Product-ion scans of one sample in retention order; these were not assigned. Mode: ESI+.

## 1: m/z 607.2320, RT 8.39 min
- 30-100%: 607.2293 365.1369
- 5-30%: 366.1415 505.1617 605.4218 506.1656
- 0-5%: 270.3158 346.2389 271.3203 349.1447 200.0560 203.1749 352.1097 243.1035 345.2436 394.1389 242.1399 163.0419

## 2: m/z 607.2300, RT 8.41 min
- 30-100%: 607.2297 365.1352
- 5-30%: 366.1398 505.1620
- 0-5%: 189.0589 491.1693 367.1499 386.9130 605.4189 587.1652 342.1739 555.2039 462.0162 506.1562 191.0732 583.1938 376.9445 311.2530

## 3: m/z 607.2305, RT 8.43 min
- 30-100%: 607.2330 365.1367
- 5-30%: 349.1382 505.1618 345.2551 366.1390 262.1759
- 0-5%: 272.0956 278.9755 434.2442 346.2437 323.0601 345.0543 385.9611 494.1252 347.2595 175.0408 415.4963

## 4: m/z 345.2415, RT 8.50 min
- 30-100%: 345.2426
- 5-30%: 243.1702
- 0-5%: 324.1171 325.0980 335.1043 343.2282 125.0582 318.9009 159.0455 176.9350 308.9087 176.9774 311.1385 322.0587 341.1318 81.0306 191.0592 276.8834

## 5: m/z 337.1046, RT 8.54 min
- 30-100%: 337.1052 335.1612
- 5-30%: 234.1471 242.0775 97.0981 272.8874 316.1131 267.1273 133.1002 324.0886 140.0711 178.0442 277.0717 303.0667 335.0681 161.0961 279.2702 297.0843

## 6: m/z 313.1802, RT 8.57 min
- 30-100%: 313.1782 189.0561 257.1180
- 5-30%: 215.0725 297.2053 288.1934 173.0614 201.0541 288.0811 149.0583 187.0763 258.1209 299.6973 161.0614
- 0-5%: 311.1319 296.6967 309.2048 189.0348

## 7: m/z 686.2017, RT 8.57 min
- 30-100%: 686.2031
- 5-30%: 658.2065 538.1493 566.1494 659.2183 539.1518
- 0-5%: 567.1434 171.0830 81.0691 470.1610 451.1458 426.0974 495.1349 492.1012 480.1018 520.1331 440.0942 658.4170

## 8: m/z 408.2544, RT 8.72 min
- 30-100%: 408.2526 246.1145
- 5-30%: 187.0735 247.1154 230.1172 152.0712 180.0621 86.0223 173.0947 164.0707 121.0284
- 0-5%: 405.1312 179.1051 147.0579 248.1176 306.2036 229.0888 165.1380

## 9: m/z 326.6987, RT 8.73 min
- 30-100%: 306.1871 177.0428 159.0326 141.0229 195.0537 271.0951 255.1573 297.1135 264.1539 315.1918
- 5-30%: 239.0771 324.1943 298.1224 255.0542 273.1603 95.0835 306.6833 237.1278

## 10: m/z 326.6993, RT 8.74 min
- 30-100%: 177.0441 195.0554 306.1829 271.0959 159.0322 315.7006 315.1923 264.1576 324.2001
- 5-30%: 261.1034 255.1539 297.1105 306.6844 177.0170 272.1096 273.1411 141.0207 304.1558

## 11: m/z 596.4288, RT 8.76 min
- 30-100%: 596.4273
- 5-30%: 537.3956 493.3286 236.1068 538.4064 240.1005 83.0499 337.1075 494.3296
- 0-5%: 363.2633 105.0323 574.3122 187.1467 421.3184 273.0624 320.2527 476.1939 133.1006

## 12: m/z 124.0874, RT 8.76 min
- 30-100%: 124.0871
- 5-30%: 97.0780

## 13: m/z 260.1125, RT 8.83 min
- 30-100%: 229.0515 228.0930 249.1066 189.0541 237.0934 205.0518 217.0531 227.0714
- 5-30%: 219.0844 199.0822 177.0568 258.1096 246.0988 161.0565 218.0544 230.0538 202.0785 202.0249

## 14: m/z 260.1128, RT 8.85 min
- 30-100%: 237.0959 228.0886 229.0461 205.0508 189.0549 258.1124 249.1096 230.0527
- 5-30%: 217.0829 248.0914 111.9861 227.0683 238.0998 201.0517 213.0528 217.0457 219.0859 244.0768

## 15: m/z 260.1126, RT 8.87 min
- 30-100%: 229.0522 228.0920 249.1106 217.0498 258.1079 219.0863 205.0491 217.0872 230.0579
- 5-30%: 237.1000 227.0719 189.0529 205.0887 248.0856 244.0712 171.0803 185.0597 241.0845

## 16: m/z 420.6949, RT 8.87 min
- 30-100%: 409.1866 409.6891
- 5-30%: 418.1951 410.1913 400.1854 419.1602 418.6922 400.6956 420.6945
- 0-5%: 269.1248 395.2011 411.1840 363.1869 418.1487 381.2098 377.1390

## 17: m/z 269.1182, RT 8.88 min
- 30-100%: 228.0944 237.0950 249.1095 219.0876 260.1094
- 5-30%: 258.1122 256.1396 194.8734 209.0627 187.0772 214.0947 258.0496 200.0614 198.1237 248.0399 257.0285 257.0774 202.0628

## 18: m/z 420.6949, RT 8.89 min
- 30-100%: 409.1871 409.6869
- 5-30%: 419.1619 418.1947 418.6938 420.6919 370.2067 183.0454 262.1001 409.1014 400.1835 367.1794 410.1925 284.1460 173.1363 243.1745 401.2127 339.6588

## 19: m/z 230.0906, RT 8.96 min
- 30-100%: 175.0388 230.0889 187.0391 214.0627 159.0443
- 5-30%: 176.0406 211.0762 213.0580 147.0429 89.0601 212.0838 173.0589 169.0643 128.0622 227.0710 173.0966 201.0911 183.0846

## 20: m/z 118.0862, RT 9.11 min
- 30-100%: 118.0868
- 5-30%: 103.9671

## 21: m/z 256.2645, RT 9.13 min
- 30-100%: 256.2655
- 5-30%: 229.0494 205.0524 189.0530
- 0-5%: 217.0480 213.0568 201.0639 244.0629 231.1026 232.9417 227.0685 213.9230 229.2521 243.2974 187.0474 193.0259 252.9558 211.0668

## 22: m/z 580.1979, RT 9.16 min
- 30-100%: 580.1964
- 5-30%: 338.1042 310.1063 323.2196 337.1054 353.2676 189.0541 339.0956 369.1734 308.0535 428.5116 284.0551
- 0-5%: 81.0691 324.0934 239.0206 400.8414 536.4518 309.0560

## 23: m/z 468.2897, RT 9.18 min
- 30-100%: 252.1767 468.2884 181.0909 412.2268 253.1796
- 5-30%: 196.1141 340.2954 168.0778 119.0832 174.1309 465.2853 189.0596 424.1362 187.0836 180.0785 329.4067 380.1650 282.0609

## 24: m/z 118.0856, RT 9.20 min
- 30-100%: 118.0847
- 5-30%: 78.9850 75.0276
- 0-5%: 105.8692

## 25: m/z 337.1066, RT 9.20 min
- 30-100%: 337.1039
- 5-30%: 219.1706 191.0410 305.0836 252.1307 324.1709 274.0684 230.9310 234.1182 147.1179 172.0943 254.9479 335.1846 175.0351 314.6959 315.1145 312.9286 326.1333

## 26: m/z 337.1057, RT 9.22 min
- 30-100%: 337.1053
- 5-30%: 284.8385 327.1297 329.2017 203.1589 288.0954 311.1963 330.1961 308.1214 238.1043 238.9248 323.9914 147.1155 274.0409 335.2329 143.0811 195.0232 203.0598

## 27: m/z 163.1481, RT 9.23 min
- 30-100%: 163.1465
- 5-30%: 107.0852 93.0718 143.0246 138.9847 156.9766 117.9596 143.9415

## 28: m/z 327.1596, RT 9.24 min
- 30-100%: 327.1640
- 5-30%: 211.0757 285.1119 263.9030 268.1681 303.1462 271.0972 273.0707 286.1147 318.0913 245.0578 286.2627 164.0370 215.0369 284.1123 232.8689 201.1552 297.1183

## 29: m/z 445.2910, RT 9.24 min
- 30-100%: 445.2923
- 5-30%: 343.2228 181.0797 404.1909 403.1916 420.9977 443.3499 255.1141 434.1345 405.1274 424.1184 425.3881 95.0827 259.1736 318.0754 385.0165
- 0-5%: 426.4249 312.3674

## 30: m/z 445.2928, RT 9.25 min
- 30-100%: 445.2957 403.1870 343.2275
- 5-30%: 335.1209 105.0675 221.0840 379.2293 99.0393 173.0665 187.1091 229.2117 316.1700 375.8845 404.1943 245.9594 132.0891 162.1362 355.8482

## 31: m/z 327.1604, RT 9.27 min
- 30-100%: 327.1640
- 5-30%: 211.0756 285.1249 271.0963 239.0735 297.1147 248.0773 241.0690 312.1358 268.9219 260.0958 304.1135 122.0925 284.9055 263.9528 184.0867 285.1818 299.1605

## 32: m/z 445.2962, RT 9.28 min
- 30-100%: 403.1880 335.1261
- 5-30%: 334.1193 404.1924 241.2171 336.1273 403.1314 342.1213
- 0-5%: 427.3039 404.1429 319.0895

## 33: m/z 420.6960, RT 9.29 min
- 30-100%: 341.1223 350.1297 332.1163
- 5-30%: 343.1230 419.1660 342.1356 294.0934 313.1450 334.1194 419.1310 273.1107 335.1124 359.1355 332.3343
- 0-5%: 351.0961 332.0259 362.6745 405.1230

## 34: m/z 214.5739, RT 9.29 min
- 30-100%: 212.0697 203.0658
- 5-30%: 193.0637 182.0430 175.0359 184.0378 164.0230 170.0391 189.0694 168.0602 123.0282 128.0185 197.0892 213.0543 133.9666 179.0479 197.0445 111.0379

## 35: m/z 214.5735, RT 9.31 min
- 30-100%: 203.0639 212.0729
- 5-30%: 182.0380 183.0836 140.9999 170.0393 162.0073 143.9988 207.0558 201.0202 191.0434 129.0691 144.0392 182.0988 143.8861 190.9763 195.0814 189.0242

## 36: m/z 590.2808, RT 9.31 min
- 30-100%: 488.1846 341.1232 488.6878 522.2175 556.2491 350.1288 522.7234 556.7542 332.1176
- 5-30%: 590.2783 489.1913 342.1243 313.1456 557.2538 523.2241 480.1720 387.1150 326.0999

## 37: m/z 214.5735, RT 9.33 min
- 30-100%: 203.0684 212.0715
- 5-30%: 194.0686 179.0532 182.0350 161.0319 191.0430 203.2464 184.0273 107.0861 193.0581 176.0419 170.1057 125.9853 111.9852 184.0827 195.0740 108.9745

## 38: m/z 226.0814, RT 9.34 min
- 30-100%: 212.1362 131.0011 149.0107 203.1300 167.0236
- 5-30%: 175.0407 221.0766 187.0423 212.0615 112.9939 213.0519 93.0707 186.9607 194.1236 185.0601 203.0668 182.2271 191.0047

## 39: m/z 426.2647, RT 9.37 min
- 30-100%: 313.1432 381.2099
- 5-30%: 257.0822 314.1501 272.0979 271.0962 243.1034 382.2187 259.1068 315.1407
- 0-5%: 187.0788 173.0705 196.0610 371.2462 130.0868 384.9995 216.0367 310.0954

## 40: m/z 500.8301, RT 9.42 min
- 30-100%: 500.8295 498.3949
- 5-30%: 486.8351
- 0-5%: 465.3381 229.0856 317.2023 288.6950 374.2421 373.7475 355.2997 330.1798 296.1636 430.7968 363.2733 156.0931 497.6627 301.0356 324.1970

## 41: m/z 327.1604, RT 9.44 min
- 30-100%: 327.1627
- 5-30%: 239.0699 271.0906 285.1163 297.1157 212.0739 242.0499 315.1874 265.0963 147.1178 259.0923 282.8819 289.1857 298.0989 295.2482 117.0347 175.0389 152.9527

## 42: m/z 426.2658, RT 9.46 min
- 30-100%: 313.1443 257.0802 381.2042 382.2157
- 5-30%: 258.0806 229.0938 379.0710 426.2617 215.0419 239.0712 408.2589 117.0689 141.0201 131.0544 398.1777 309.1949 377.1926 370.7539

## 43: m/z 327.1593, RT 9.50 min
- 30-100%: 327.1629
- 5-30%: 239.0713 271.0988 285.1057 297.1035 241.0495 286.6848 311.0448 192.1004 214.0568 209.0816 290.6854 133.1041 227.0556 279.9101 282.0794 216.0471 229.0876

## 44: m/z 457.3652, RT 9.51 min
- 30-100%: 313.2523 295.2366 439.3576 229.0901 135.1134 229.1884 439.3289 448.7822
- 5-30%: 151.1165 159.1223 413.2817 201.1668 210.1358 197.1320 425.1342 362.3404 148.1242 341.2861

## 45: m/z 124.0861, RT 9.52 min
- 30-100%: 124.0870
- 5-30%: 84.0442 115.9636 101.9480

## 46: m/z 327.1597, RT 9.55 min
- 30-100%: 327.1572
- 5-30%: 255.0622 271.0927 259.0954 286.2639 285.1122 214.0568 262.9108 158.9634 269.1166 242.0882 241.0820 199.0365 193.0663 215.0359 296.0775 304.9929 115.0540

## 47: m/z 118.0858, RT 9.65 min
- 30-100%: 118.0879
- 5-30%: 88.0234
- 0-5%: 103.9551

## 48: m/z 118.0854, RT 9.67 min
- 30-100%: 118.0857
- 5-30%: 94.9423 76.9253

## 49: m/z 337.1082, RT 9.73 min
- 30-100%: 337.1048
- 5-30%: 310.2516 329.6920 281.2403 177.0391 317.6795 261.0183 234.9128 257.1225 211.0778 107.0837 311.0876 329.8692 308.1667 229.0867 335.2426 167.0056 244.9127

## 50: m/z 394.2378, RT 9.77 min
- 30-100%: 121.0301
- 5-30%: 326.1790 394.2388 201.0407 348.2042 157.0975 320.0420 327.1729 361.1628 284.0431 295.3276 385.1297 214.0591 348.0697 350.0684 120.8789 213.0541 352.1370

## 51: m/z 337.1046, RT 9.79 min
- 30-100%: 337.1071
- 5-30%: 222.9444 105.0715 175.0450 184.8958 272.0047 293.0795 308.9161 175.1020 176.0227 203.0773 83.0777 289.9004 221.1849 266.0213 331.9093 233.7316 253.0143

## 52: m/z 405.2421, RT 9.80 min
- 30-100%: 189.0541 405.2454 255.1023
- 5-30%: 163.1497 243.1031 267.1015 269.1204 203.0698 295.1302 131.0511 81.0697 229.0866 159.0424 256.1032 283.1300 95.0869 190.0585 281.1223

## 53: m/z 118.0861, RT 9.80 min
- 30-100%: 118.0868
- 5-30%: 93.9574

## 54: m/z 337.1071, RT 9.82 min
- 30-100%: 337.1060
- 5-30%: 335.2390 319.3500 314.2135 314.0855 195.0545 214.1365 327.1506 299.1295 284.1140 325.1332 332.9218 258.1714 311.8803 190.0703 237.0190 227.0659 300.0240

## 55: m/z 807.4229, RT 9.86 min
- 30-100%: 427.2234 403.1885
- 5-30%: 428.2293 405.2439 255.1025 406.2460 404.1917 189.0568 269.1205
- 0-5%: 163.1501 184.0791 429.2320 805.4050 421.1932

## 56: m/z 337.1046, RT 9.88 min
- 30-100%: 337.1065
- 5-30%: 271.1371 217.1254 307.1027 258.0864 167.0821 322.1721 135.1145 173.0262 257.0768 323.0821 305.9348 95.0873 335.2382 279.3275 292.8774 329.9215 101.0608

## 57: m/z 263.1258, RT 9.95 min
- 30-100%: 177.0487 240.1125 168.0452 186.0544 249.1136 231.1046 252.1203 159.0398
- 5-30%: 222.0978 261.1203 178.0528 189.0604 260.7992 232.1083 187.0512 213.9973
- 0-5%: 241.1155 195.0564

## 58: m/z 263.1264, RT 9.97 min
- 30-100%: 177.0499 168.0435 240.1103 249.1165 186.0546 231.1047
- 5-30%: 222.1025 252.1215 261.1260 159.0378 232.1052 188.0544 162.0282 179.0535 241.1084 194.0759
- 0-5%: 158.8776 250.1573

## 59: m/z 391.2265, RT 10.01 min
- 30-100%: 229.0848 391.2268
- 5-30%: 155.0826 213.0566 267.0309 349.6684 192.9802 350.1231 185.0628 230.0867 367.9023 370.7797
- 0-5%: 107.0869 175.0829 298.9204 189.0555 201.0942 332.0743

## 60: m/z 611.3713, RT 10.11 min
- 30-100%: 611.3701
- 0-5%: 427.7512 540.8421 484.2893 467.3000 410.7537 489.2730 315.1931 354.2160 603.8809 284.1343 484.7920 597.3909 424.7421 598.8796 541.3404 542.3347 556.7336

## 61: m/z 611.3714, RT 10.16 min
- 30-100%: 611.3715
- 0-5%: 427.7462 603.3894 484.2940 603.8957 305.6816 540.8398 597.3722 362.7301 467.2993 86.0942 424.7429 368.2130 497.2897 554.8412 362.2362 371.2121 312.1633

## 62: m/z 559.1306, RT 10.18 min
- 30-100%: 559.1309
- 5-30%: 373.1001
- 0-5%: 225.0573 299.0591 357.0757 371.1033 372.1075 223.0626 225.0804 301.0583 297.0714 227.0437 237.7945 522.0495 373.0668 375.0902 430.0959 228.0417

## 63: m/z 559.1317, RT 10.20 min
- 30-100%: 559.1319
- 0-5%: 373.0978 223.0638 225.0566 374.0997 372.0983 357.0675 300.0602 227.0496 301.0643 371.1020 299.0766 193.0008 268.0022 447.1155 535.6674 285.0114 422.6749

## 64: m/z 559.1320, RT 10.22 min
- 30-100%: 559.1318
- 0-5%: 373.1007 223.0648 371.1038 225.0468 372.1026 286.0126 224.0598 374.1006 300.0628 358.0785 356.0679 557.1508 299.0597 301.0599 557.3301 298.0852 263.8787

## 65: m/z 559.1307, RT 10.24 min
- 30-100%: 559.1343
- 5-30%: 515.2157 378.2964 399.7964 301.0688 392.1264
- 0-5%: 225.0063 359.2512 99.9849 181.0589 224.0943 181.0158 331.0020 357.9752 169.1259 341.2422 409.1509 520.7789

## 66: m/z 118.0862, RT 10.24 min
- 30-100%: 118.0849
- 5-30%: 94.9375 76.9266

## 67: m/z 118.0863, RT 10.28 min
- 30-100%: 118.0861
- 5-30%: 117.9822 117.9579 117.0728
- 0-5%: 116.9709

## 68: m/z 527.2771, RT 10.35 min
- 30-100%: 527.2776
- 5-30%: 425.2073 426.2143 161.1334 237.0928
- 0-5%: 164.8908 486.2216 278.9447 359.2517 451.8062 240.0694 381.1177 266.0860 303.1924 365.1091 366.1553 131.1252 155.0848

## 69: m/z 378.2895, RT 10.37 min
- 30-100%: 378.2887 359.2453
- 5-30%: 341.2395 341.3067 267.2688 359.3135 360.2474 223.0464 149.0136
- 0-5%: 267.2404 245.1577 342.3117 313.1474 131.0031 167.0184 245.8968 95.0857 112.0273

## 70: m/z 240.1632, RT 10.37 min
- 30-100%: 217.1467 226.1517 149.0120 167.0258
- 5-30%: 185.0354 131.0008 85.0989 217.1098 208.1294 227.1512 95.0865 189.0562 156.9849 86.9750 100.9900 171.0468 172.0253 148.9836

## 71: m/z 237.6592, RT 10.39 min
- 30-100%: 217.1488 226.1533 131.0022 167.0230
- 5-30%: 149.0145 193.0992 109.0988 123.1097 208.1384 153.1637 190.0419 120.0292 85.0990 210.9268 226.1023

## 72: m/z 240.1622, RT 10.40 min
- 30-100%: 217.1441 226.1526 131.0027 149.0154
- 5-30%: 167.0267 97.1006 85.1003 81.0718 95.0825 137.1396 208.1380 217.1079 189.0562 217.8621 218.1454 214.1222 172.0233 209.7998

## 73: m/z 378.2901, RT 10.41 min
- 30-100%: 378.2900
- 5-30%: 341.3057 359.2472 341.2383 359.3157 223.0472 267.2696 342.3107 149.0131 131.0013 360.2509 245.1624 121.0312 167.0244
- 0-5%: 360.3201 85.1013 268.2639 325.1432

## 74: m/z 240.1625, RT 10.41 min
- 30-100%: 226.1498 149.0121 217.1455 167.0250
- 5-30%: 131.0021 81.0675 218.1483 95.0807 97.0997 112.9889 228.1479 153.1651 208.1495 217.2228 235.1335 153.0090 197.0919 218.7811

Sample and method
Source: Citrus sinensis
Acquired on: maXis 4G
Preparation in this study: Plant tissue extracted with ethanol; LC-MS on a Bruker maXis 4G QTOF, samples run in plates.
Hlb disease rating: 2
Material: Roots
Strain: Parson Brown
Genotype: rootstock: Sour Orange
Health: Survivor
Project: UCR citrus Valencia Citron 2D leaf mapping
